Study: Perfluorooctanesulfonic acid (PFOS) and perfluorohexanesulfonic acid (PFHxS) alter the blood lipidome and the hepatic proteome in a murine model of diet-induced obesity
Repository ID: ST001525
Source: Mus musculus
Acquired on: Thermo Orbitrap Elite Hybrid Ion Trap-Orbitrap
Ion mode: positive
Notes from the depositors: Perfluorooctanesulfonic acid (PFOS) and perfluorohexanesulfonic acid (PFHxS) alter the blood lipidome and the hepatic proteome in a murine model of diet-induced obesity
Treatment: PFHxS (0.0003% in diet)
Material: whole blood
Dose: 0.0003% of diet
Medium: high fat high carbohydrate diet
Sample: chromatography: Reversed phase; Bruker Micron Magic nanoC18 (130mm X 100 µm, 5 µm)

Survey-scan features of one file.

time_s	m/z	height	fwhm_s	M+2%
279	815.214	1.1e4	15	53
279	998.288	1.1e4	12	76
279	924.270	9.8e3	12	68
279	908.238	8.4e3	15	64
279	776.232	6.0e3	12	40
279	1295.364	4.8e3	13	75
279	855.207	4.3e3	10	38
279	741.195	4.3e3	17	-
279	447.100	4.2e3	17	-
279	1077.261	3.9e3	12	96
279	1294.363	3.6e3	12	-
279	702.213	3.5e3	15	49
279	1152.279	3.3e3	11	38
279	839.175	3.2e3	13	49
279	584.127	3.1e3	12	-
279	547.118	3.1e3	12	-
279	628.195	3.0e3	13	40
279	760.201	3.0e3	13	55
279	521.118	2.9e3	15	-
279	852.230	2.8e3	12	54
279	1076.283	2.6e3	12	-
279	982.257	2.6e3	13	79
279	595.137	2.5e3	13	-
279	669.156	2.5e3	13	30
279	621.136	2.2e3	13	-
279	743.193	2.0e3	15	-
279	1001.264	1.8e3	16	-
279	799.182	1.7e3	11	-
279	927.248	1.7e3	12	-
279	436.090	1.7e3	13	-
279	774.253	1.5e3	11	-
279	1000.266	1.5e3	13	-
279	910.217	1.5e3	13	-
279	686.183	1.4e3	13	-
279	633.150	1.4e3	8	-
279	1056.275	1.4e3	15	-
279	1103.281	1.4e3	10	-
279	911.217	1.3e3	13	-
279	929.226	1.3e3	15	-
279	930.225	1.3e3	12	-
279	1003.244	1.2e3	13	-
279	781.188	1.2e3	13	-
279	473.099	1.2e3	13	-
279	707.169	1.1e3	13	-
279	428.074	1.1e3	13	-
279	1086.323	1.0e3	15	-
279	510.108	1.0e3	10	-
279	1225.300	1.0e3	17	-
279	1177.300	9.2e2	10	-
279	549.022	9.2e2	15	-
279	658.146	9.0e2	10	-
279	374.080	8.7e2	16	-
279	476.003	8.7e2	17	-
279	951.198	8.6e2	13	-
279	864.266	8.6e2	13	-
279	778.212	8.2e2	11	-
279	880.225	8.2e2	11	-
279	659.146	8.1e2	13	-
279	559.132	7.8e2	10	-
279	585.616	7.5e2	11	-
279	1336.346	7.3e2	13	-
282	926.248	1.8e3	13	-
282	597.133	1.1e3	32	-
282	548.107	1.1e3	10	-
282	580.124	9.7e2	55	-
282	689.158	9.1e2	77	-
282	469.081	7.4e2	109	-
282	638.701	6.7e2	88	-
283	428.891	4.2e3	24	-
283	507.083	2.1e3	157	-
283	550.217	1.1e3	102	-
286	434.882	2.8e3	24	-
286	527.069	1.4e3	133	-
286	622.736	9.9e2	33	-
287	764.667	8.6e2	88	-
291	624.236	1.0e3	133	-
291	432.068	7.7e2	121	-
292	507.101	1.2e3	148	-
292	366.800	6.8e2	75	-
296	465.143	1.4e3	89	-
296	395.080	9.5e2	107	-
297	373.104	1.7e3	196	-
297	436.879	1.6e3	39	-
300	430.888	1.3e4	25	-
300	454.867	2.2e3	8	-
300	547.118	1.2e3	18	-
300	433.889	1.1e3	42	-
300	585.626	7.9e2	16	-
304	1186.308	7.9e3	17	67
304	1260.327	2.9e3	14	-
304	1077.263	2.0e3	20	-
304	1042.268	1.8e3	17	-
304	1152.282	1.4e3	17	-
304	927.269	1.3e3	20	-
308	615.139	2.7e3	114	-
308	395.062	8.3e2	30	-
308	389.112	7.9e2	35	-
310	414.269	1.8e3	78	-
310	1079.261	1.3e3	22	-
310	601.088	1.2e3	103	-
310	529.073	1.1e3	89	-
310	528.069	6.4e2	37	-
311	393.297	2.7e3	46	-
311	596.132	1.3e3	179	-
313	428.891	6.3e3	16	-
313	371.316	1.7e3	41	-
313	441.298	1.4e3	34	-
313	449.120	8.8e2	27	-
315	450.873	1.2e3	22	-
316	760.219	9.8e2	58	-
318	358.070	8.7e2	96	-
318	466.140	6.5e2	36	-
319	446.766	7.0e2	56	-
323	432.885	1.3e4	6	-
323	434.882	5.0e3	6	-
323	452.870	3.0e3	6	-
323	450.873	1.4e3	15	-
323	429.895	8.5e2	36	-
326	508.084	6.6e2	25	-
328	420.784	9.1e2	36	-
328	682.665	8.2e2	33	-
329	544.118	6.8e2	13	-
331	540.734	1.9e3	49	-
331	644.718	1.7e3	113	-
331	524.768	1.6e3	89	-
331	704.646	1.4e3	20	-
331	448.783	9.6e2	7	-
331	660.683	9.2e2	55	-
335	374.102	7.8e2	37	-
337	817.212	1.5e3	7	-
340	522.113	1.2e3	59	-
351	1073.308	4.4e3	10	-
351	850.251	3.7e3	33	61
351	1038.271	3.4e3	22	-
351	1112.289	3.2e3	29	-
351	1146.326	2.8e3	12	104
351	834.220	2.6e3	35	58
351	1221.345	2.4e3	29	-
351	1186.308	2.2e3	54	-
351	998.289	1.6e3	24	-
351	924.270	1.5e3	34	-
351	1076.306	1.4e3	29	-
351	908.239	1.2e3	45	-
351	926.269	7.8e2	78	-
351	1294.365	6.9e2	18	-
355	584.697	1.9e3	79	-
355	666.700	1.2e3	33	-
355	682.665	9.6e2	13	-
355	595.138	9.5e2	15	-
355	818.213	7.8e2	20	-
360	1072.307	4.4e3	21	-
360	1000.288	1.0e3	56	-
360	1295.366	7.8e2	26	-
360	1150.325	7.8e2	49	-
360	910.237	7.1e2	16	-
362	516.740	7.0e2	19	-
364	1224.344	9.7e2	45	-
366	430.888	1.8e4	7	69
366	428.891	7.7e3	7	-
366	434.882	5.5e3	7	-
366	452.870	2.3e3	8	-
366	454.867	1.7e3	5	-
370	999.290	1.1e3	51	-
372	1041.267	1.1e3	22	-
374	572.784	9.7e2	38	-
375	452.870	1.9e3	10	-
375	454.867	1.6e3	7	-
378	868.560	8.7e2	36	-
379	1260.329	7.0e2	24	-
381	562.715	1.5e3	56	-
381	426.801	7.2e2	38	-
384	726.629	1.2e3	77	-
384	669.675	8.2e2	80	-
384	708.759	7.7e2	22	-
386	546.750	1.3e3	30	-
386	566.828	1.2e3	17	-
386	578.741	1.2e3	31	-
386	590.714	1.2e3	85	-
386	448.783	1.1e3	25	-
386	568.732	8.8e2	50	-
386	442.766	8.2e2	46	-
386	572.845	7.9e2	15	-
386	720.672	7.2e2	24	-
394	430.888	1.0e4	10	89
394	428.891	5.4e3	10	-
394	434.882	3.3e3	10	-
398	582.103	6.8e2	13	-
402	432.885	6.2e3	7	-
402	434.882	2.6e3	7	-
402	452.870	1.5e3	20	-
406	1113.287	2.6e3	14	-
406	1222.345	1.6e3	18	-
406	1189.305	1.0e3	23	-
406	965.251	1.0e3	18	-
407	1037.270	3.5e3	12	-
407	1039.268	3.0e3	18	-
407	1187.306	2.4e3	17	-
407	1185.308	2.0e3	20	-
407	1115.286	1.3e3	15	-
407	1076.307	9.6e2	20	-
